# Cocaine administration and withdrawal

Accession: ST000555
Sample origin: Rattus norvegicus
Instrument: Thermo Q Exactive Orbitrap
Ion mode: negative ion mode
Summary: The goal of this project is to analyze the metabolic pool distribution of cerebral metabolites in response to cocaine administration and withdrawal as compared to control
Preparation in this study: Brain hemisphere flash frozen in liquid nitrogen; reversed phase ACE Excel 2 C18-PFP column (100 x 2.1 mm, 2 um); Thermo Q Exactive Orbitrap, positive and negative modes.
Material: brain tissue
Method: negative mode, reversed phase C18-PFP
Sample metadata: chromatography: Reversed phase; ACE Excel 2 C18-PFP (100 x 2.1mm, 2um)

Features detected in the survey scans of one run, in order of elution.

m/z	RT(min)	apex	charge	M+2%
911.0	5.25	1.5e4	-	-
438.3	5.25	1.5e4	-	-
165.1	5.25	1.3e4	-	-
635.5	5.25	1.3e4	-	-
725.7	5.25	1.2e4	-	-
913.5	5.25	1.1e4	1	-
916.2	5.25	1.0e4	-	-
739.7	5.25	9.1e3	-	-
944.7	5.25	8.0e3	-	-
752.5	5.25	7.5e3	-	-
792.4	5.25	7.0e3	-	-
960.0	5.25	6.2e3	-	-
448.9	5.25	4.2e4	-	-
888.2	5.25	3.2e4	-	-
321.3	5.25	3.0e4	-	-
317.2	5.25	2.5e4	-	-
939.1	5.25	2.2e4	-	-
877.2	5.25	2.1e4	-	-
832.3	5.25	1.9e4	-	-
429.1	5.25	1.6e4	1	-
440.4	5.25	1.5e4	-	-
826.9	5.25	1.4e4	-	-
521.4	5.25	1.3e4	-	-
986.4	5.25	1.3e4	-	-
612.2	5.25	1.2e4	-	-
952.7	5.25	1.2e4	-	-
881.5	5.25	1.2e4	-	-
896.3	5.25	1.1e4	-	-
955.2	5.25	1.1e4	-	-
970.2	5.25	1.0e4	-	-
362.3	5.25	9.9e3	-	-
793.0	5.25	8.7e3	-	-
390.2	5.25	8.2e3	-	-
603.5	5.25	7.8e3	-	-
805.7	5.25	7.7e3	-	-
622.5	5.25	7.3e3	-	-
880.6	5.25	6.6e3	-	-
166.2	5.25	6.0e3	-	-
817.4	5.25	5.6e3	-	-
293.3	5.26	2.9e4	-	-
270.7	5.26	2.2e4	-	-
392.3	5.26	1.9e4	-	-
389.2	5.26	1.8e4	-	-
891.2	5.26	1.8e4	-	-
842.2	5.26	1.6e4	-	-
386.1	5.26	1.4e4	-	-
728.7	5.26	1.3e4	-	-
831.7	5.26	1.2e4	-	-
85.1	5.26	1.1e4	-	-
678.6	5.26	1.0e4	-	-
479.1	5.26	9.4e3	-	-
869.4	5.26	9.0e3	-	-
900.0	5.26	7.9e3	-	-
304.6	5.26	7.4e3	-	-
460.5	5.26	7.3e3	-	-
968.3	5.26	7.1e3	-	-
890.7	5.27	2.4e4	-	-
519.4	5.27	2.2e4	-	-
654.7	5.27	1.9e4	-	-
230.3	5.27	1.7e4	1	-
717.4	5.27	1.7e4	-	-
522.0	5.27	1.2e4	-	-
411.3	5.27	1.1e4	-	-
818.3	5.27	9.2e3	-	-
561.4	5.27	8.7e3	-	-
696.3	5.27	8.2e3	-	-
538.3	5.27	8.1e3	-	-
407.2	5.27	5.9e3	-	-
209.1	5.27	5.6e3	-	-
383.1	5.27	4.1e4	-	-
415.1	5.27	3.8e4	-	-
416.2	5.27	3.2e4	-	-
320.9	5.27	3.0e4	-	-
425.1	5.27	2.6e4	-	-
370.9	5.27	2.2e4	-	-
665.6	5.27	2.0e4	-	-
970.7	5.27	1.9e4	-	-
959.0	5.27	1.4e4	-	-
428.7	5.27	1.3e4	-	-
458.9	5.27	1.3e4	-	-
473.3	5.27	1.3e4	-	-
740.7	5.27	1.3e4	-	-
388.1	5.27	1.2e4	-	-
431.3	5.27	1.1e4	-	-
690.3	5.27	1.1e4	1	-
472.4	5.27	1.1e4	-	-
641.4	5.27	9.3e3	-	-
638.5	5.27	7.3e3	-	-
976.3	5.27	6.4e3	-	-
645.0	5.28	3.8e4	-	-
642.3	5.28	3.3e4	1	-
391.3	5.28	3.1e4	-	-
446.4	5.28	2.6e4	-	-
478.2	5.28	2.5e4	-	-
873.5	5.28	2.3e4	-	-
661.2	5.28	2.2e4	-	-
414.5	5.28	1.8e4	-	-
849.4	5.28	1.7e4	1	-
742.9	5.28	1.6e4	-	-
379.2	5.28	1.4e4	-	-
490.2	5.28	1.4e4	-	-
930.6	5.28	1.3e4	-	-
859.9	5.28	1.3e4	-	-
369.3	5.28	1.3e4	-	-
627.6	5.28	1.1e4	-	-
181.0	5.28	1.0e4	-	-
173.1	5.28	9.4e3	-	-
854.1	5.28	9.3e3	-	-
476.3	5.28	8.6e3	-	-
155.2	5.28	8.6e3	-	-
137.1	5.28	7.4e3	-	-
573.5	5.28	6.7e3	-	-
847.5	5.28	6.1e3	-	-
600.6	5.28	5.8e3	-	-
666.3	5.28	4.0e4	1	-
915.0	5.28	3.4e4	-	-
269.3	5.28	3.3e4	-	-
502.5	5.28	3.1e4	-	-
694.4	5.28	2.4e4	1	-
926.7	5.28	1.8e4	-	-
897.4	5.28	1.7e4	-	-
649.7	5.28	1.6e4	-	-
758.3	5.28	1.6e4	-	-
510.3	5.28	1.4e4	-	-
808.2	5.28	1.3e4	-	-
429.5	5.28	1.1e4	-	-
159.0	5.28	1.1e4	-	-
846.2	5.28	9.4e3	-	-
995.2	5.28	9.2e3	-	-
663.7	5.28	8.5e3	-	-
928.6	5.29	4.4e4	-	-
416.7	5.29	3.6e4	-	-
639.2	5.29	3.2e4	1	-
682.2	5.29	3.2e4	-	-
929.2	5.29	2.3e4	-	-
597.8	5.29	2.1e4	-	-
915.6	5.29	2.1e4	-	-
781.5	5.29	1.8e4	-	-
722.8	5.29	1.5e4	-	-
702.8	5.29	1.5e4	-	-
798.2	5.29	1.4e4	-	-
95.0	5.29	1.2e4	-	-
367.3	5.29	1.2e4	-	-
451.5	5.29	1.2e4	-	-
836.6	5.29	1.0e4	-	-
742.5	5.29	9.1e3	-	-
298.3	5.30	3.7e4	-	-
559.4	5.30	3.1e4	1	-
471.2	5.30	2.6e4	-	-
615.2	5.30	2.2e4	-	-
315.2	5.30	2.0e4	-	-
507.3	5.30	1.8e4	-	-
669.6	5.30	1.6e4	-	-
677.2	5.30	1.4e4	-	-
965.4	5.30	1.2e4	-	-
412.4	5.30	1.1e4	-	-
545.3	5.30	9.0e3	-	-
645.7	5.30	3.1e4	-	-
293.3	5.30	3.0e4	-	-
447.4	5.30	3.0e4	-	-
479.5	5.30	1.8e4	-	-
492.2	5.30	1.8e4	-	-
654.3	5.30	1.8e4	-	-
512.3	5.30	1.6e4	-	-
675.6	5.30	1.4e4	-	-
340.1	5.30	1.2e4	-	-
901.3	5.30	1.2e4	-	-
387.3	5.30	1.1e4	-	-
390.5	5.30	1.0e4	-	-
532.2	5.31	3.1e4	-	-
629.4	5.31	2.9e4	-	-
952.3	5.31	2.3e4	-	-
685.2	5.31	2.2e4	-	-
558.6	5.31	2.0e4	-	-
135.0	5.31	2.0e4	-	-
157.2	5.31	2.0e4	-	-
761.0	5.31	1.9e4	-	-
902.3	5.31	1.8e4	-	-
513.4	5.31	1.6e4	-	-
743.7	5.31	1.6e4	-	-
113.0	5.31	1.6e4	-	-
576.2	5.31	9.8e3	-	-
169.1	5.31	9.8e3	-	-
557.4	5.31	9.1e3	-	-
580.9	5.32	4.3e4	-	-
285.3	5.32	3.9e4	-	-
527.5	5.32	3.7e4	-	-
289.4	5.32	3.1e4	-	-
359.3	5.32	2.9e4	-	-
591.1	5.32	2.8e4	-	-
368.4	5.32	2.5e4	-	-
840.6	5.32	2.1e4	-	-
115.1	5.32	2.1e4	-	-
541.4	5.32	1.9e4	-	-
406.8	5.32	1.7e4	-	-
343.2	5.32	1.7e4	-	-
706.2	5.32	1.1e4	-	-
375.2	5.32	3.5e4	-	-
968.7	5.32	3.1e4	-	-
832.6	5.32	2.3e4	-	-
361.0	5.33	4.0e4	-	-
919.0	5.33	2.8e4	-	-
405.1	5.33	2.5e4	-	-
567.7	5.33	2.4e4	-	-
699.7	5.33	2.3e4	-	-
542.5	5.33	1.8e4	-	-
258.4	5.33	1.4e4	-	-
184.1	5.34	3.9e4	-	-
622.2	5.34	3.0e4	-	-
93.1	5.34	2.5e4	-	-
336.3	5.34	2.2e4	-	-
958.6	5.34	1.5e4	-	-
895.2	5.34	3.9e4	-	-
386.5	5.34	3.4e4	-	-
424.3	5.34	3.2e4	-	-
851.5	5.34	3.1e4	-	-
457.2	5.34	2.6e4	-	-
197.1	5.34	2.6e4	-	-
382.4	5.34	9.1e3	-	-
433.3	5.35	4.3e4	-	-
88.8	5.35	4.2e4	-	-
352.5	5.35	3.5e4	-	-
129.0	5.35	2.5e4	-	-
801.4	5.35	1.8e4	-	-
688.8	5.36	3.1e4	-	-
821.5	5.36	1.8e4	-	-
945.4	5.37	4.2e4	-	-
672.8	5.37	3.9e4	-	-
157.2	5.37	3.4e4	-	-
922.3	5.37	4.1e4	-	-
636.6	5.37	3.7e4	-	-
717.6	5.37	3.7e4	-	-
415.2	5.37	3.7e4	-	-
714.5	5.37	3.6e4	-	-
874.5	5.37	3.4e4	-	-
399.0	5.37	3.3e4	-	-
284.4	5.37	3.2e4	-	-
980.5	5.37	2.6e4	-	-
272.3	5.37	2.4e4	-	-
738.5	5.37	2.3e4	-	-
999.0	5.37	1.8e4	-	-
517.9	5.38	3.9e4	-	-
422.6	5.38	3.8e4	-	-
886.5	5.38	3.1e4	-	-
879.5	5.38	2.9e4	-	-
350.0	5.38	2.6e4	-	-
827.7	5.38	2.6e4	-	-
469.3	5.38	2.3e4	-	-
472.5	5.38	2.1e4	-	-
712.3	5.38	2.0e4	-	-
439.1	5.38	1.5e4	-	-
859.5	5.39	4.3e4	-	-
812.0	5.39	3.7e4	-	-
847.7	5.39	3.5e4	-	-
400.3	5.39	3.1e4	-	-
742.5	5.39	3.1e4	-	-
391.8	5.39	3.1e4	-	-
706.7	5.39	3.1e4	-	-
337.1	5.39	3.0e4	-	-
759.4	5.39	2.6e4	-	-
833.8	5.39	2.5e4	-	-
392.8	5.39	2.0e4	-	-
690.2	5.39	1.8e4	-	-
930.3	5.39	1.8e4	-	-
393.7	5.39	1.8e4	-	-
395.4	5.40	2.1e4	-	-
747.4	5.40	1.7e4	-	-
700.3	5.40	1.1e4	-	-
810.8	5.41	4.1e4	-	-
832.6	5.41	3.7e4	-	-
459.4	5.41	2.0e4	-	-
902.3	5.41	3.9e4	-	-
479.6	5.41	2.9e4	-	-
728.6	5.41	2.7e4	-	-
478.4	5.41	2.4e4	-	-
878.5	5.41	1.9e4	-	-
431.5	5.41	1.4e4	-	-
315.2	5.42	4.0e4	-	-
637.2	5.43	3.6e4	-	-
891.6	5.43	3.5e4	-	-
390.1	5.43	3.2e4	-	-
347.3	5.43	3.1e4	-	-
895.9	5.43	3.1e4	-	-
679.3	5.43	3.0e4	-	-
718.7	5.43	1.9e4	-	-
904.0	5.43	1.8e4	-	-
417.3	5.43	1.6e4	-	-
157.2	5.43	4.0e4	-	-
389.2	5.43	3.8e4	-	-
368.9	5.43	3.7e4	-	-
398.5	5.43	3.4e4	-	-
913.3	5.43	2.0e4	-	-
316.4	5.44	2.8e4	-	-
447.6	5.45	4.3e4	-	-
647.8	5.45	4.3e4	-	-
815.8	5.45	3.2e4	-	-
295.3	5.45	2.7e4	-	-
789.8	5.45	2.5e4	-	-
776.6	5.45	1.9e4	-	-
920.9	5.46	4.2e4	-	-
727.5	5.46	3.2e4	-	-
671.0	5.46	3.0e4	-	-
396.9	5.46	2.5e4	-	-
902.6	5.46	2.0e4	-	-
726.4	5.47	4.1e4	-	-
802.2	5.47	4.1e4	1	-
728.1	5.47	3.1e4	-	-
349.4	5.47	2.9e4	-	-
340.9	5.47	2.8e4	-	-
729.0	5.47	2.4e4	-	-
870.8	5.47	2.0e4	-	-
768.5	5.47	1.5e4	-	-
703.6	5.47	1.3e4	-	-
804.9	5.47	3.9e4	-	-
661.5	5.47	2.9e4	-	-
225.2	5.47	2.7e4	-	-
778.4	5.47	2.5e4	-	-
611.3	5.48	4.1e4	-	-
335.3	5.48	3.5e4	-	-
761.6	5.48	2.4e4	-	-
366.4	5.48	2.0e4	-	-
777.4	5.48	1.9e4	-	-
424.5	5.49	3.3e4	-	-
741.8	5.49	2.6e4	-	-
380.9	5.49	2.4e4	-	-
623.5	5.49	2.1e4	-	-
541.3	5.49	2.0e4	-	-
371.2	5.49	1.9e4	-	-
428.2	5.49	1.7e4	-	-
373.3	5.49	1.6e4	-	-
229.1	5.49	1.4e4	-	-
620.7	5.49	3.9e4	-	-
653.4	5.49	3.5e4	1	-
863.3	5.49	3.1e4	-	-
818.5	5.49	2.8e4	-	-
416.2	5.49	2.5e4	-	-
698.4	5.49	2.4e4	-	-
682.2	5.49	1.7e4	-	-
415.0	5.50	3.5e4	-	-
683.7	5.50	2.8e4	-	-
301.3	5.50	2.6e4	-	-
539.4	5.50	2.6e4	-	-
930.2	5.50	2.3e4	-	-
299.4	5.50	2.1e4	-	-
919.3	5.50	2.0e4	-	-
895.6	5.50	1.9e4	-	-
789.4	5.50	1.9e4	-	-
316.0	5.50	1.8e4	-	-
259.1	5.50	1.5e4	-	-
732.9	5.50	1.5e4	-	-
970.0	5.50	1.3e4	-	-
984.1	5.50	1.1e4	-	-
867.8	5.50	9.3e3	-	-
854.9	5.50	6.5e3	-	-
457.3	5.51	1.1e4	-	-
799.3	5.51	9.6e3	-	-
644.4	5.51	9.1e3	-	-
829.1	5.51	6.5e3	-	-
135.0	5.51	6.0e3	-	-
901.2	5.51	4.4e4	-	-
533.7	5.51	2.4e4	-	-
383.4	5.51	2.4e4	-	-
980.8	5.51	2.2e4	1	-
254.5	5.51	1.7e4	-	-
575.7	5.51	1.3e4	-	-
368.3	5.51	1.1e4	-	-
529.6	5.51	9.5e3	-	-
950.1	5.51	9.2e3	-	-
291.3	5.51	9.2e3	-	-
975.0	5.51	8.0e3	-	-
535.9	5.51	5.6e3	-	-
849.4	5.52	4.3e4	-	-
951.7	5.52	2.1e4	-	-
885.1	5.52	1.4e4	-	-
750.7	5.52	1.2e4	1	-
847.3	5.52	1.1e4	-	-
893.2	5.52	1.1e4	-	-
221.2	5.52	9.3e3	-	-
423.3	5.52	8.8e3	-	-
412.5	5.52	8.4e3	-	-
795.6	5.52	8.3e3	-	-
405.3	5.52	8.3e3	-	-
610.1	5.52	8.0e3	-	-
685.6	5.53	1.9e4	-	-
927.1	5.53	1.8e4	-	-
536.4	5.53	1.6e4	-	-
272.4	5.53	1.5e4	-	-
900.0	5.53	1.3e4	-	-
956.7	5.53	1.2e4	-	-
858.3	5.53	1.1e4	-	-
435.4	5.53	1.0e4	-	-
716.6	5.53	9.7e3	-	-
965.3	5.53	9.2e3	-	-
237.2	5.53	9.2e3	-	-
595.4	5.53	9.0e3	-	-
581.5	5.53	8.9e3	-	-
167.1	5.53	8.3e3	-	-
123.0	5.53	6.9e3	-	-
706.9	5.53	6.4e3	-	-
402.3	5.53	1.9e4	-	-
